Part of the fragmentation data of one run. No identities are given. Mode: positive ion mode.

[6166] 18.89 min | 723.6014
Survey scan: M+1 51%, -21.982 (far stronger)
59.060 / 4, 76.037 / 1, 91.865 / 1, 124.080 / 2, 146.048 / 2, 432.176 / 1, 439.205 / 2, 495.269 / 2, 551.327 / 2, 723.599 / 100

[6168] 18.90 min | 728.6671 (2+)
81.070 / 5, 105.070 / 31, 117.070 / 10, 120.080 / 4, 122.096 / 6, 130.716 / 4, 131.085 / 18, 145.101 / 5, 147.029 / 3, 149.769 / 4, 170.747 / 3, 355.298 / 10, 367.295 / 5, 370.265 / 5, 384.325 / 100, 386.339 / 12, 401.352 / 49, 403.366 / 6, 475.468 / 4, 601.147 / 5, 647.634 / 7, 665.595 / 8

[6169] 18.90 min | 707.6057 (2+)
66.047 / 2, 68.500 / 2, 80.363 / 2, 81.230 / 2, 91.308 / 3, 115.304 / 3, 121.069 / 3, 123.951 / 3, 245.179 / 3, 368.128 / 3, 456.896 / 3, 567.678 / 3, 707.606 / 100

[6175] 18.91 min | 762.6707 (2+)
60.056 / 13, 68.007 / 8, 105.070 / 76, 112.182 / 8, 117.069 / 10, 122.096 / 15, 184.073 / 44, 329.294 / 9, 355.299 / 17, 372.326 / 28, 382.309 / 18, 384.326 / 100, 385.328 / 18, 386.331 / 14, 399.334 / 30, 401.352 / 42, 402.358 / 21, 417.348 / 30, 663.575 / 11, 681.590 / 12

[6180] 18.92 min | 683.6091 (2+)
83.085 / 4, 100.112 / 59, 101.115 / 21, 105.070 / 31, 117.070 / 16, 117.138 / 10, 131.085 / 21, 145.101 / 8, 173.133 / 4, 187.148 / 6, 355.299 / 14, 364.355 / 8, 365.361 / 15, 366.364 / 14, 367.298 / 4, 381.383 / 41, 382.386 / 88, 383.390 / 62, 384.325 / 100, 386.341 / 7, 401.352 / 33, 647.634 / 85

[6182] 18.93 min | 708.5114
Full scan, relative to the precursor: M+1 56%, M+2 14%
57.070 / 3, 121.032 / 4, 370.673 / 4, 383.140 / 6, 435.759 / 4, 439.203 / 37, 495.266 / 100, 551.327 / 54, 607.391 / 34, 663.449 / 11

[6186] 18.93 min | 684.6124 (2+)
100.112 / 32, 101.115 / 17, 105.070 / 57, 117.070 / 18, 131.085 / 26, 145.101 / 13, 355.296 / 19, 356.301 / 12, 358.309 / 9, 365.359 / 9, 366.361 / 12, 368.304 / 10, 381.383 / 13, 382.386 / 29, 383.390 / 36, 384.325 / 71, 384.392 / 22, 385.329 / 100, 386.340 / 22, 401.352 / 16, 402.354 / 25, 648.638 / 56

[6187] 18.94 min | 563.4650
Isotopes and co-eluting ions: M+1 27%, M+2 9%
69.045 / 14, 91.998 / 22, 280.262 / 14, 558.418 / 15, 563.459 / 100

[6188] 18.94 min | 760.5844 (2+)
59.061 / 19, 60.056 / 15, 60.081 / 11, 74.096 / 7, 86.096 / 7, 95.086 / 3, 105.070 / 17, 117.070 / 12, 131.086 / 11, 145.101 / 4, 184.073 / 100, 201.164 / 3, 355.300 / 11, 367.299 / 4, 384.326 / 87, 385.328 / 4, 386.332 / 4, 401.352 / 51, 414.369 / 4, 415.374 / 4, 416.379 / 4, 665.599 / 16

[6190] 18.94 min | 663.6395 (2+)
57.070 / 5, 100.112 / 30, 117.139 / 7, 225.186 / 3, 327.078 / 4, 362.286 / 4, 364.357 / 13, 381.383 / 51, 383.140 / 17, 424.392 / 4, 439.203 / 50, 495.265 / 100, 551.327 / 29, 607.389 / 8, 645.629 / 17

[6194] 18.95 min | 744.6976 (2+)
58.065 / 4, 59.061 / 13, 60.056 / 7, 60.081 / 17, 95.085 / 4, 105.070 / 50, 117.070 / 10, 122.096 / 9, 131.085 / 13, 159.116 / 5, 201.164 / 5, 355.299 / 14, 367.299 / 7, 382.310 / 7, 384.326 / 87, 386.341 / 100, 399.337 / 5, 400.356 / 12, 401.352 / 36, 403.367 / 22, 414.372 / 7, 667.611 / 7

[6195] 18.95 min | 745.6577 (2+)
59.061 / 6, 60.056 / 6, 60.081 / 9, 81.070 / 9, 105.070 / 40, 117.070 / 15, 122.096 / 12, 131.085 / 17, 145.101 / 8, 355.300 / 18, 356.302 / 6, 383.309 / 6, 384.325 / 100, 385.329 / 37, 386.340 / 33, 387.345 / 39, 401.353 / 74, 402.356 / 16, 404.370 / 10, 664.585 / 5, 665.595 / 20, 668.614 / 5

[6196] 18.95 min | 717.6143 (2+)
105.070 / 100, 106.074 / 6, 117.070 / 20, 122.096 / 14, 131.086 / 27, 145.101 / 8, 355.298 / 14, 358.311 / 8, 372.326 / 16, 382.309 / 18, 384.325 / 87, 385.328 / 32, 386.342 / 36, 387.345 / 50, 399.338 / 18, 400.320 / 11, 401.354 / 37, 402.355 / 15, 403.371 / 9, 404.372 / 15, 417.347 / 25, 663.580 / 7

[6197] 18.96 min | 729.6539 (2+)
105.070 / 55, 117.070 / 27, 122.097 / 6, 131.085 / 29, 145.101 / 11, 173.132 / 6, 187.148 / 6, 201.164 / 7, 222.081 / 5, 355.298 / 11, 356.070 / 6, 367.293 / 5, 383.328 / 10, 384.325 / 100, 385.329 / 25, 386.340 / 33, 387.344 / 9, 401.352 / 43, 402.354 / 11, 403.369 / 10, 412.357 / 49, 429.383 / 24

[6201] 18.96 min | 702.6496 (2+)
81.070 / 4, 105.070 / 42, 106.073 / 8, 117.070 / 20, 118.073 / 4, 122.096 / 6, 131.085 / 25, 132.088 / 6, 145.101 / 9, 173.132 / 4, 187.148 / 5, 201.164 / 4, 355.299 / 16, 356.303 / 16, 358.309 / 25, 368.302 / 7, 375.337 / 7, 384.326 / 88, 385.329 / 100, 401.352 / 41, 402.355 / 51, 666.601 / 11

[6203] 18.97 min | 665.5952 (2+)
83.085 / 4, 100.112 / 97, 117.139 / 18, 364.357 / 23, 366.373 / 22, 381.383 / 97, 383.399 / 100, 384.324 / 3, 647.644 / 67

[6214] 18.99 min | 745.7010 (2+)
60.056 / 6, 60.081 / 14, 105.070 / 49, 106.073 / 11, 117.070 / 16, 122.096 / 10, 131.085 / 15, 187.147 / 5, 355.299 / 14, 356.303 / 7, 367.296 / 7, 384.325 / 100, 385.329 / 37, 386.340 / 44, 387.344 / 62, 401.353 / 65, 402.356 / 28, 403.368 / 11, 404.373 / 6, 417.351 / 6, 665.588 / 12, 668.611 / 9

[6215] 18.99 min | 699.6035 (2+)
53.824 / 8, 67.878 / 8, 70.642 / 7, 89.678 / 10, 94.099 / 8, 103.231 / 8, 105.070 / 82, 117.070 / 22, 122.097 / 16, 131.086 / 26, 143.713 / 10, 145.101 / 10, 174.665 / 9, 219.532 / 9, 239.093 / 9, 355.298 / 15, 382.311 / 35, 384.325 / 100, 399.336 / 19, 400.363 / 39, 401.352 / 33, 417.345 / 16

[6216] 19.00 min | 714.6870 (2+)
105.070 / 63, 106.073 / 3, 117.070 / 6, 122.096 / 8, 131.086 / 7, 384.325 / 14, 385.328 / 17, 386.341 / 100, 387.342 / 3, 401.351 / 5, 402.353 / 6, 403.366 / 15, 414.371 / 22, 415.376 / 30, 432.401 / 5

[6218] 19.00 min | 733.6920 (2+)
105.070 / 53, 106.073 / 32, 117.070 / 24, 131.085 / 25, 132.088 / 12, 175.639 / 8, 222.911 / 9, 356.302 / 16, 384.325 / 89, 385.329 / 100, 386.336 / 49, 387.343 / 70, 388.348 / 48, 389.350 / 20, 401.351 / 41, 402.357 / 60, 403.356 / 20, 404.365 / 16, 405.372 / 20, 476.284 / 10, 666.596 / 25, 716.559 / 11

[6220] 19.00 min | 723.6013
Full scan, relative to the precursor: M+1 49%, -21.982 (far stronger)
59.049 / 3, 59.061 / 2, 102.956 / 2, 221.992 / 3, 254.945 / 2, 523.266 / 3, 723.600 / 100

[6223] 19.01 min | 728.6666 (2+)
81.070 / 4, 83.085 / 4, 105.070 / 34, 117.069 / 13, 131.085 / 17, 145.101 / 7, 151.294 / 4, 157.101 / 4, 159.116 / 4, 197.133 / 4, 300.364 / 4, 355.298 / 19, 367.299 / 6, 382.309 / 5, 382.387 / 6, 383.389 / 5, 384.325 / 100, 386.344 / 20, 401.352 / 48, 472.894 / 4, 647.634 / 8, 665.597 / 10

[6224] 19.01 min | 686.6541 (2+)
81.070 / 4, 95.085 / 4, 105.070 / 98, 106.073 / 17, 117.070 / 12, 122.096 / 11, 131.085 / 18, 132.089 / 5, 145.101 / 6, 355.299 / 7, 356.302 / 7, 358.311 / 14, 367.298 / 3, 384.326 / 40, 385.329 / 56, 386.341 / 94, 387.345 / 100, 401.352 / 12, 402.355 / 17, 403.366 / 15, 404.371 / 17, 668.615 / 4

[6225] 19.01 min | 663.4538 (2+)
50.501 / 3, 57.070 / 8, 62.448 / 3, 65.381 / 3, 83.839 / 3, 89.268 / 4, 100.112 / 34, 111.408 / 3, 116.811 / 4, 117.138 / 9, 139.770 / 4, 201.508 / 3, 364.357 / 12, 381.383 / 61, 383.139 / 17, 439.202 / 43, 484.346 / 4, 495.265 / 100, 551.325 / 38, 607.390 / 9, 645.625 / 22

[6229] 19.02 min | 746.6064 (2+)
105.070 / 16, 117.070 / 10, 122.096 / 4, 131.085 / 15, 145.101 / 6, 184.074 / 6, 355.299 / 15, 367.297 / 5, 384.325 / 100, 401.352 / 53, 665.597 / 17

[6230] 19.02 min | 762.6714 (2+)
105.070 / 84, 117.070 / 29, 122.096 / 18, 131.085 / 20, 184.073 / 56, 189.152 / 14, 355.301 / 16, 372.325 / 24, 382.308 / 36, 384.326 / 100, 385.329 / 42, 386.330 / 26, 399.336 / 21, 400.323 / 17, 401.352 / 71, 402.354 / 27, 417.345 / 37, 541.539 / 14, 557.081 / 14, 572.618 / 14, 663.575 / 28, 681.585 / 20

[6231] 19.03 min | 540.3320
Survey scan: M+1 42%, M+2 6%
69.990 / 62, 120.953 / 68, 128.125 / 79, 134.926 / 75, 144.041 / 81, 181.085 / 80, 407.122 / 100, 455.687 / 97

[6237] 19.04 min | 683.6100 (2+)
81.070 / 4, 100.112 / 70, 101.115 / 20, 105.070 / 30, 117.070 / 14, 117.138 / 13, 118.142 / 4, 122.096 / 5, 131.085 / 20, 145.101 / 8, 355.298 / 15, 364.355 / 12, 365.360 / 21, 366.364 / 20, 367.298 / 5, 381.383 / 47, 382.387 / 100, 383.390 / 67, 384.325 / 95, 401.353 / 28, 645.629 / 6, 647.635 / 94

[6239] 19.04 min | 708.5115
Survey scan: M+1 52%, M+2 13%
57.070 / 5, 100.113 / 3, 110.086 / 3, 119.162 / 3, 123.841 / 3, 330.411 / 3, 383.138 / 8, 439.203 / 39, 485.510 / 4, 495.265 / 100, 551.328 / 54, 607.390 / 37, 663.450 / 13

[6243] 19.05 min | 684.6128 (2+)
100.112 / 29, 101.115 / 19, 105.070 / 65, 106.073 / 12, 117.070 / 27, 131.085 / 35, 145.101 / 11, 338.510 / 8, 355.297 / 10, 356.302 / 12, 358.309 / 11, 366.366 / 10, 381.382 / 19, 382.387 / 51, 383.390 / 48, 384.325 / 71, 384.393 / 15, 385.329 / 100, 386.340 / 21, 401.350 / 15, 402.354 / 20, 648.636 / 55

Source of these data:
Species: Homo sapiens
Mass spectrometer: Thermo Q Exactive Orbitrap
Run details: method: reversed phase C30, positive mode; material: lung cancer cells; genotype: wild type; strain: A549; treatment: 13C3 serine tracer; time: 24 hours
Data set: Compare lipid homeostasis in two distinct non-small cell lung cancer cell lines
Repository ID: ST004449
